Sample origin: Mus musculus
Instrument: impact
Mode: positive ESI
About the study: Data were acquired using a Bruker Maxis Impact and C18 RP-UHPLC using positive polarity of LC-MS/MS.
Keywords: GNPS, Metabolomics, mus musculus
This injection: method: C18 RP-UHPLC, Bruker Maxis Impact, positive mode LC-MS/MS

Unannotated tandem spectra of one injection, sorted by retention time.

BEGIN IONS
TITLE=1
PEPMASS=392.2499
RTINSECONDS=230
86.096 162
103.053 27
120.079 999
121.083 94
233.162 160
234.165 22
245.182 49
END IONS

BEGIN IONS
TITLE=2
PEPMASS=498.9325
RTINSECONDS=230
120.079 999
129.101 377
141.099 150
169.095 176
186.120 155
199.106 149
217.131 282
219.146 446
227.099 341
247.141 147
END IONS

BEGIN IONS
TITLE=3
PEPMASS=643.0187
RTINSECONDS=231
120.079 929
129.101 250
169.093 228
199.108 182
217.130 377
219.147 999
227.099 301
245.126 279
247.141 440
326.164 209
END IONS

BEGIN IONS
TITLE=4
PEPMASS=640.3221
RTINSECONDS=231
120.079 999
136.072 179
169.095 200
199.104 176
217.128 374
219.145 893
227.099 458
245.122 244
247.142 429
326.165 207
END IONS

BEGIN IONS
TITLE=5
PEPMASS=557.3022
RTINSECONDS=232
144.078 944
145.081 155
156.074 194
171.090 999
184.070 304
199.083 215
238.116 155
266.111 324
310.113 196
327.140 564
END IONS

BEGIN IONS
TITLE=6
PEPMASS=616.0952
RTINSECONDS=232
86.095 395
120.078 372
129.100 277
136.073 467
171.143 320
226.115 303
477.984 357
540.000 999
558.012 381
583.321 401
END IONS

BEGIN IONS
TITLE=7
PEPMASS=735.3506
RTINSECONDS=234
120.080 248
169.131 999
197.126 596
219.145 235
233.144 217
279.131 372
326.165 507
327.170 254
729.393 215
735.349 418
END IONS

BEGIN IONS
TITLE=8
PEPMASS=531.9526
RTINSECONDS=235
120.079 999
129.100 307
141.100 149
169.094 151
186.120 145
199.104 159
217.130 304
219.145 509
227.098 306
247.140 207
END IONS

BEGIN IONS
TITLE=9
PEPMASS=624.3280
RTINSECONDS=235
475.986 22
477.981 38
539.998 106
558.009 36
622.019 999
END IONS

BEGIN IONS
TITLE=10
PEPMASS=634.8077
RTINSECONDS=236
120.078 327
136.070 176
219.144 145
227.099 195
233.123 125
243.103 128
279.130 999
280.134 185
359.194 124
617.293 171
END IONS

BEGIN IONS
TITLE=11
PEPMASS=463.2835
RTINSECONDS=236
86.096 204
120.078 999
121.082 93
191.114 848
192.117 106
219.108 357
220.111 51
233.160 94
245.181 201
261.154 38
END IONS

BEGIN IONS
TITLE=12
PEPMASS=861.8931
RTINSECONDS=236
136.073 198
157.094 112
185.088 252
253.113 156
299.133 425
327.128 519
350.164 999
351.168 202
426.195 133
497.262 99
END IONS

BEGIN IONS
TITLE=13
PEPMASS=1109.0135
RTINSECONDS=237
183.146 144
211.140 230
212.099 372
415.227 935
416.230 232
845.396 122
950.942 448
951.443 405
951.945 250
1109.014 999
END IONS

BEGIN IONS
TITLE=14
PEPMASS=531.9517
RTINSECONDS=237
120.078 999
129.100 259
169.093 132
186.120 157
199.102 170
217.129 296
219.145 492
227.098 318
245.125 152
326.164 134
END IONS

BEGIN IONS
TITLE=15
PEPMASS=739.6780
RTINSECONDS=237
146.057 111
159.088 155
183.145 263
188.067 999
189.070 123
203.063 112
205.093 438
211.140 176
212.099 460
415.226 259
END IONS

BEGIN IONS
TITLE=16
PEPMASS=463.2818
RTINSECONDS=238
86.095 226
120.078 999
121.082 91
191.114 733
192.116 92
219.107 251
220.110 30
233.160 98
245.181 146
261.155 31
END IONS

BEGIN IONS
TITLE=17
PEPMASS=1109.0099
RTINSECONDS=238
183.145 166
211.140 271
212.098 411
415.225 999
416.228 233
422.231 135
950.939 411
951.438 358
951.942 211
1109.010 720
END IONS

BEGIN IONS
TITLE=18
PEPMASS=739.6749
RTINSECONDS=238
86.094 156
159.087 169
183.146 318
184.104 145
188.067 999
203.062 120
205.093 310
211.139 183
212.097 445
415.227 201
END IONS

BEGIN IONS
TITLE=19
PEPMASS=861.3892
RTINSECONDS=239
136.074 143
157.094 110
185.088 264
253.111 213
299.133 546
327.127 524
328.129 173
350.164 999
351.166 221
426.192 181
END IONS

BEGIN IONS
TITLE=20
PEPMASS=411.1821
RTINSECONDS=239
117.031 69
145.024 509
146.028 65
147.040 502
148.044 60
149.056 78
177.050 999
178.054 118
218.113 48
235.138 80
END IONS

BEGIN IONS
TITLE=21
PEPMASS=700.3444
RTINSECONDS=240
120.078 952
217.129 585
219.143 999
227.098 617
245.123 454
247.138 714
297.151 641
326.163 708
327.164 775
345.173 577
END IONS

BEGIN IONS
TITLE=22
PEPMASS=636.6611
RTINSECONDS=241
110.069 155
244.086 142
266.119 280
323.138 177
355.153 171
395.685 210
408.224 300
435.261 157
436.220 999
437.222 230
END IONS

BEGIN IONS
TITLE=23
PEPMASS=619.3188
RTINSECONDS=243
120.078 855
204.129 176
217.127 340
219.143 999
227.096 458
245.122 228
247.137 565
326.163 358
351.194 261
539.992 237
END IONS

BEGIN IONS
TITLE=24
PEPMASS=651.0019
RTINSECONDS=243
120.077 999
169.092 211
199.103 145
217.128 383
219.143 919
220.146 137
227.096 360
245.122 148
247.137 435
326.163 200
END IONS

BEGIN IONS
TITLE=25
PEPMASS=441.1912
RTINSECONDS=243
117.030 37
145.024 346
146.028 29
149.055 50
177.050 999
178.053 117
265.147 78
END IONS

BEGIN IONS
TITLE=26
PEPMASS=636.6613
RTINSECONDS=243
86.095 153
110.069 214
226.114 215
244.087 190
266.117 341
323.139 230
355.150 220
408.221 224
436.219 999
437.220 244
END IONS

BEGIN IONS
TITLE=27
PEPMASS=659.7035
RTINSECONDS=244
129.099 866
130.062 333
159.088 999
200.134 235
315.136 252
439.734 378
440.237 233
496.277 207
539.298 205
595.837 210
END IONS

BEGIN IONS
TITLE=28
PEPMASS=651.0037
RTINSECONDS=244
120.078 999
141.099 205
169.094 195
199.103 187
217.128 293
219.143 930
227.096 429
245.123 207
247.137 469
326.162 202
END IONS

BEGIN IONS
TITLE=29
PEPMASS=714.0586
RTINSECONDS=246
129.099 999
130.062 300
159.087 879
200.134 306
231.165 234
315.137 241
620.832 466
621.335 252
677.371 408
677.871 305
END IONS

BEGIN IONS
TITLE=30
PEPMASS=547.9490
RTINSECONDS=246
120.078 999
129.099 287
169.093 130
186.119 151
199.104 152
217.128 218
227.098 230
267.142 334
295.137 302
461.261 143
END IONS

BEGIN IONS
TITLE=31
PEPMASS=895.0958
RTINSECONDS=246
295.134 350
295.168 311
323.163 690
392.182 818
395.217 279
410.195 471
491.249 315
526.260 322
640.352 999
641.353 387
END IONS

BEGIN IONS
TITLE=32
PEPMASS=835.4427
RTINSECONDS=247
136.072 752
169.129 270
181.093 522
197.124 266
229.149 747
292.122 999
421.163 620
624.861 294
625.362 237
835.441 588
END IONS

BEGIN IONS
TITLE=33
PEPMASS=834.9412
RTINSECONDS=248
136.072 943
169.129 339
181.093 499
197.123 231
229.149 696
275.096 236
292.123 999
421.163 606
624.861 269
834.939 532
END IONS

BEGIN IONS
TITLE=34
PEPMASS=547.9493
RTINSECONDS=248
70.065 136
120.078 999
129.100 238
217.129 251
219.143 129
227.098 253
245.123 117
267.142 356
295.137 170
326.166 141
END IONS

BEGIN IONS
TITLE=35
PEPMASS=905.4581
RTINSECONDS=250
217.127 143
227.097 361
245.123 179
326.163 409
491.240 999
492.242 281
570.279 181
735.355 583
736.360 312
905.459 339
END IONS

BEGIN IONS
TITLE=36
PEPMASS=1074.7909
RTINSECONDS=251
173.087 301
203.082 409
233.144 999
304.180 375
512.262 337
797.924 293
798.420 326
860.101 362
860.438 663
860.772 517
END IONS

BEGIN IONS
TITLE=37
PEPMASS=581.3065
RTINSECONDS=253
120.078 999
121.083 101
129.099 171
141.099 102
217.129 262
227.097 230
245.124 153
267.144 429
295.135 235
326.163 121
END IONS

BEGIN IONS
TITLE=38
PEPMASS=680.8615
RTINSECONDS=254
110.069 118
171.073 58
183.143 79
189.082 77
217.077 180
229.150 999
230.156 114
316.146 75
559.220 70
672.310 62
END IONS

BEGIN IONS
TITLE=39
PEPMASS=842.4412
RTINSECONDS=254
136.072 334
169.130 264
197.123 383
229.150 749
279.129 999
307.122 678
436.160 370
624.862 318
625.362 318
842.440 394
END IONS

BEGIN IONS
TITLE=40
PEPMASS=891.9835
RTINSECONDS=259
136.073 633
169.130 202
181.093 396
197.124 187
292.123 999
342.232 393
421.163 648
681.405 278
681.907 227
891.983 878
END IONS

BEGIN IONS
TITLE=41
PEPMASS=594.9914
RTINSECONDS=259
136.072 999
137.076 127
169.130 283
181.093 543
183.144 185
197.123 181
264.131 130
292.123 581
293.125 127
421.163 286
END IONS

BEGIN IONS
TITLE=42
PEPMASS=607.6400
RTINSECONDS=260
119.047 81
136.072 999
137.076 86
147.040 134
169.130 100
181.091 288
275.096 76
292.122 176
507.257 63
602.821 62
END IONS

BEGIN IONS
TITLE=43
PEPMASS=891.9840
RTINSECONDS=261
136.073 707
169.129 222
181.093 444
197.123 237
292.122 999
342.231 422
421.162 654
681.404 250
681.905 224
891.983 637
END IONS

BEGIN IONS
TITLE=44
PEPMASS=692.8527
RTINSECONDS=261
120.078 798
227.097 333
267.143 857
268.148 295
295.137 999
296.141 219
326.164 341
394.207 314
676.348 430
677.351 202
END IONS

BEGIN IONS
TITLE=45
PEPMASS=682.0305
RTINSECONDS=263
70.065 360
86.095 678
231.166 999
280.111 376
342.134 530
370.130 548
372.147 441
400.142 517
499.170 656
529.181 697
END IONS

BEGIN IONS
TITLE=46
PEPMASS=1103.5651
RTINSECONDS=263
326.162 598
441.298 393
529.182 526
548.256 793
792.376 999
980.522 467
995.019 655
995.523 684
996.024 609
996.530 401
END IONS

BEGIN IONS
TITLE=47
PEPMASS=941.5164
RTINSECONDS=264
136.072 352
181.093 210
292.122 635
421.163 518
441.298 214
730.361 178
730.937 180
825.935 173
826.438 157
941.517 999
END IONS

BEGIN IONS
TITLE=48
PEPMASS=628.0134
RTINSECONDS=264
86.095 299
136.072 999
169.129 283
181.093 501
197.124 199
231.164 310
258.102 136
275.097 170
292.122 754
421.163 319
END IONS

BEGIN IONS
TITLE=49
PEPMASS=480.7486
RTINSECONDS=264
119.045 82
136.073 999
137.075 130
147.040 94
169.130 131
181.093 292
275.098 83
292.123 223
457.721 119
458.224 94
END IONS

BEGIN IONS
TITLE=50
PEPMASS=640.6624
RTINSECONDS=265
136.072 999
137.076 106
147.040 87
169.128 58
181.093 317
182.095 48
197.124 49
275.096 68
292.122 180
421.162 50
END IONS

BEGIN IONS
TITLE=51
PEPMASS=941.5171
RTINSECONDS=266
136.072 466
181.093 293
292.123 842
421.163 666
441.298 278
730.362 203
730.938 210
731.438 178
825.936 182
941.517 999
END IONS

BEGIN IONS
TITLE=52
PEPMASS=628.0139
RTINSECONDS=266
86.095 263
136.072 999
169.130 283
181.093 539
183.145 150
197.123 178
231.164 301
275.096 164
292.122 633
421.163 298
END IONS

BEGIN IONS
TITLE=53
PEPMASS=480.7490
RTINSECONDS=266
86.095 113
119.046 90
136.072 999
137.076 126
147.040 86
169.127 116
181.094 261
275.094 89
292.123 222
457.720 120
END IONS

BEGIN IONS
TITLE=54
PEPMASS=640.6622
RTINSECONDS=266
70.065 52
136.072 999
137.075 89
147.041 49
169.130 95
181.092 367
197.124 97
275.093 68
292.123 233
595.305 79
END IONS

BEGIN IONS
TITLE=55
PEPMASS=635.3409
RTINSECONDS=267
136.073 999
137.075 57
169.130 115
181.092 362
197.122 63
211.139 48
264.131 50
275.094 54
292.120 134
587.327 46
END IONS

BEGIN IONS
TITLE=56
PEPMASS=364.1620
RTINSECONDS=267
103.052 177
120.078 999
121.081 93
221.090 60
222.096 66
262.116 66
275.123 49
285.119 58
317.132 68
326.137 363
END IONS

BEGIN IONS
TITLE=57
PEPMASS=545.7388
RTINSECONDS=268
120.078 309
335.152 207
358.154 376
399.671 999
400.172 519
413.668 377
414.170 232
422.674 196
472.208 239
545.741 352
END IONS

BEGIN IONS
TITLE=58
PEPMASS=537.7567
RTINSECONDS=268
120.078 999
121.083 73
217.125 87
219.145 454
220.148 80
233.160 131
245.121 81
247.137 135
399.670 88
511.208 87
END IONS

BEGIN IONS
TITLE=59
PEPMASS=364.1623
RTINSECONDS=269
103.052 73
120.078 999
121.082 74
221.091 57
222.094 84
277.107 62
285.127 60
326.137 270
335.149 64
341.142 54
END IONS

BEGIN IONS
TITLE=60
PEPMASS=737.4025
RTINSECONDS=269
183.145 669
211.140 550
217.077 365
245.181 215
342.231 999
343.234 194
461.726 146
566.792 135
615.319 217
615.818 143
END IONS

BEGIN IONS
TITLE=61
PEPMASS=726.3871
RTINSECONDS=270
197.124 574
199.104 341
227.098 999
296.189 533
326.164 498
342.174 272
395.258 363
455.254 359
475.212 521
583.315 427
END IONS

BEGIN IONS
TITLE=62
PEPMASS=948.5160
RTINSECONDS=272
169.130 287
197.123 386
211.139 331
279.128 960
307.122 999
436.163 716
441.299 479
730.938 347
731.440 335
948.515 917
END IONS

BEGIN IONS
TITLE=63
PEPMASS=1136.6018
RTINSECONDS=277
147.073 88
260.155 114
342.175 119
455.256 196
504.272 63
601.323 999
602.323 347
638.342 106
700.391 73
1032.590 117
END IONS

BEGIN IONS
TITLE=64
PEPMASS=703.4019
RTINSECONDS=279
86.095 695
136.072 999
169.130 290
199.177 782
227.171 781
231.165 730
258.103 329
292.123 775
421.163 429
647.324 436
END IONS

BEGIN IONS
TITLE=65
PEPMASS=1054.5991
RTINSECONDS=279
136.073 306
199.176 261
227.170 399
292.123 485
421.163 399
441.298 370
518.287 291
647.327 719
648.330 239
1054.600 999
END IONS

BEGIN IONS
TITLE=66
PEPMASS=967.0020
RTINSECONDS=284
217.129 314
227.097 899
235.138 364
326.164 579
342.173 355
455.256 510
475.211 946
583.312 999
584.314 363
638.338 429
END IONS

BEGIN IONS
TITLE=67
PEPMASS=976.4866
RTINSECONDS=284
136.072 746
217.128 645
235.139 999
245.122 608
263.132 439
340.153 491
475.212 319
700.345 277
710.019 357
710.359 260
END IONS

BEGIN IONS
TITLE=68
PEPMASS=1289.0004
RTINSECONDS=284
227.098 351
326.164 365
455.256 131
475.212 999
476.216 234
583.312 586
584.314 189
887.949 126
1057.518 293
1058.520 162
END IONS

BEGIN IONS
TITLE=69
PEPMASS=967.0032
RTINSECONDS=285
217.130 302
227.097 699
235.139 325
326.166 416
342.175 272
455.256 348
475.213 849
583.312 999
584.315 330
638.338 372
END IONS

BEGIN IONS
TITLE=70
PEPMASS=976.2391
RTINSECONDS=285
136.073 788
217.129 795
235.139 999
245.123 478
263.132 690
340.154 639
475.216 444
700.343 362
710.019 341
756.884 270
END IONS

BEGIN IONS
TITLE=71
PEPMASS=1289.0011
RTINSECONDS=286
227.098 343
326.164 351
455.257 134
475.213 999
476.215 226
583.312 592
584.313 195
1032.589 144
1057.518 253
1058.522 155
END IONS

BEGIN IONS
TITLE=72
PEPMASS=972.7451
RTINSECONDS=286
136.072 766
217.128 675
227.097 283
235.139 999
245.124 447
263.133 488
340.154 490
475.210 407
709.686 259
710.024 320
END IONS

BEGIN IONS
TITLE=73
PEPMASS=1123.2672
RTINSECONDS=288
260.157 102
340.155 145
342.174 103
455.253 145
601.322 999
602.327 349
638.336 109
700.390 109
868.449 98
1032.589 156
END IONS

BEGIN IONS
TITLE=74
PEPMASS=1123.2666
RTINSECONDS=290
340.150 157
395.254 88
409.234 99
455.254 118
601.322 999
602.325 313
603.325 105
638.340 140
933.515 120
1032.594 159
END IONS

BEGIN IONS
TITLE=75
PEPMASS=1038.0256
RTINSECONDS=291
120.080 225
295.132 196
323.165 371
392.185 508
410.192 351
491.254 322
526.258 191
640.352 999
641.353 365
922.447 178
END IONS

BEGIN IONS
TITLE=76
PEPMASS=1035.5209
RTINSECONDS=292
120.078 229
323.164 430
392.184 653
395.220 188
410.194 300
491.251 268
526.259 212
640.354 999
641.358 349
673.326 198
END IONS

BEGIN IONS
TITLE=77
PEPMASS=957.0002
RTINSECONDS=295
227.097 612
249.122 312
326.164 477
340.154 718
453.237 390
475.213 999
583.311 972
584.314 306
638.339 451
933.521 342
END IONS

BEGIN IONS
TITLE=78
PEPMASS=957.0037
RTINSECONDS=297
227.098 749
245.124 318
249.121 337
326.163 366
340.154 615
342.170 388
475.211 769
583.312 999
584.313 368
638.337 345
END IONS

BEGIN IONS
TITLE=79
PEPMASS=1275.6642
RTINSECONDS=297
227.097 318
326.164 340
475.213 999
476.215 222
583.312 646
584.315 211
638.336 282
1032.589 242
1057.519 375
1058.521 199
END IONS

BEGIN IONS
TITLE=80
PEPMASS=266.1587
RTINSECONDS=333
149.010 32
151.059 33
163.039 42
166.030 182
178.065 84
206.060 119
234.055 225
235.059 35
252.064 999
253.066 130
END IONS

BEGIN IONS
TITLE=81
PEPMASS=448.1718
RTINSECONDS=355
135.080 137
163.072 778
164.079 370
165.082 140
177.087 143
197.059 999
198.061 106
206.114 756
267.063 127
448.169 284
END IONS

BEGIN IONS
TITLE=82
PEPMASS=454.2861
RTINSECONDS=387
95.085 41
98.982 37
155.007 33
239.235 33
275.144 32
282.275 192
283.278 60
313.268 999
314.273 233
393.236 34
END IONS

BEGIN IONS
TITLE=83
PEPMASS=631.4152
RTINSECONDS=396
317.173 175
318.177 43
335.184 974
336.187 178
351.163 36
353.195 999
354.196 195
355.206 56
595.398 54
END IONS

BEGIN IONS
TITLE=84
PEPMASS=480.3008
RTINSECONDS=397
135.115 26
155.007 44
173.019 53
265.249 48
308.291 183
309.294 53
313.267 54
339.284 999
340.287 207
341.291 33
END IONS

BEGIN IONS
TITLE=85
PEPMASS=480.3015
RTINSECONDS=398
121.100 31
129.054 30
155.008 62
216.058 31
265.248 29
308.289 203
309.295 61
339.284 999
340.289 282
341.288 32
END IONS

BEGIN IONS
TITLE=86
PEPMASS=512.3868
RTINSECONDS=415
102.091 70
123.116 118
255.227 355
256.237 79
257.228 40
312.284 999
313.290 174
338.300 87
339.298 50
512.389 255
END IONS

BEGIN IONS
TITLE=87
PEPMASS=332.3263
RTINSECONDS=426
91.051 66
93.067 50
119.085 999
120.088 106
149.014 67
212.238 152
303.183 71
332.324 112
END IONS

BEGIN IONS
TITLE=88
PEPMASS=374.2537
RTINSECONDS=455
95.085 95
112.027 176
131.000 388
149.010 465
167.021 260
223.046 105
319.192 243
337.202 999
338.205 257
355.211 184
END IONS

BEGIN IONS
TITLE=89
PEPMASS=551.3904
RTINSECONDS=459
131.000 148
149.010 202
197.117 278
206.122 292
243.141 152
319.192 159
337.201 691
338.206 142
374.254 999
374.755 532
END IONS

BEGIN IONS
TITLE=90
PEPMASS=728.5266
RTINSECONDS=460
197.117 49
206.122 56
243.139 44
337.201 62
374.254 604
374.755 309
375.257 95
377.262 999
378.265 149
END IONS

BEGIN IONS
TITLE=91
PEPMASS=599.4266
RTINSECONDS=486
319.191 153
320.196 49
337.202 999
338.202 180
339.201 35
355.215 180
356.215 39
END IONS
